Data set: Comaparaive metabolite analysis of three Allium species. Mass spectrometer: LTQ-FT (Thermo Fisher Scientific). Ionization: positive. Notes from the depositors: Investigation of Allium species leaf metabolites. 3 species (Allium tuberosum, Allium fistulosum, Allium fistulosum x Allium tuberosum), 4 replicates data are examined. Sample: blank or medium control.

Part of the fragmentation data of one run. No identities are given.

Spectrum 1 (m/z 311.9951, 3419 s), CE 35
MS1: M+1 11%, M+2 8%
strong (>30%): 246.1152 270.0247 283.9627
medium (5-30%): 176.9922 203.9458 206.0836 211.0235 247.1064 248.0361
weak (<5%): 181.9719 208.9691 210.0847 227.0277 249.1091 269.2712 282.1498

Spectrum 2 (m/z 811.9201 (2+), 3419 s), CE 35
strong (>30%): 680.1979 736.7656 737.5298
medium (5-30%): 666.1782 666.9926 680.9940 723.1628 788.3693 789.0858 793.6956 802.1791 1066.5419 1164.5620 1165.5707 1166.5886 1222.5448 1223.5341
weak (<5%): 1065.5203

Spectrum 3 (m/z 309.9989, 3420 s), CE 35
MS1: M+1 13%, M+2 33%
strong (>30%): 246.0268 268.0337 282.0331
medium (5-30%): 177.0554 202.0902 203.9807 209.0899 244.0403 245.2552 247.1142
weak (<5%): 180.1637 208.0896 210.0543 211.1864 225.0186 239.9918 281.1859

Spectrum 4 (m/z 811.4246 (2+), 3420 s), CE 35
strong (>30%): 680.5175 736.5912
medium (5-30%): 665.9075 666.6027 679.7917 722.6728 727.8659 737.3907 788.1489 788.9581 793.1951 794.1182 801.7581 1065.3684 1164.5212 1165.5439 1221.6373
weak (<5%): 737.9935

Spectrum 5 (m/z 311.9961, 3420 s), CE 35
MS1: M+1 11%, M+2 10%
strong (>30%): 246.0925 248.0671 269.9614 283.9962
medium (5-30%): 177.0641 203.9980 206.0841 210.0617 211.1190 247.0998 269.1441 283.0748
weak (<5%): 179.0384 204.9625 209.1265 242.0242 245.0142 249.1449

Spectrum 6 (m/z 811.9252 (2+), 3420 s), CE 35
strong (>30%): 680.2912 736.8632 737.6203
medium (5-30%): 666.2894 681.0319 722.8185 788.3664 789.0837 793.6976 802.2007 1066.5006 1164.6343 1165.5920 1166.6050 1222.5630
weak (<5%): 723.5931 728.1375 1065.4901
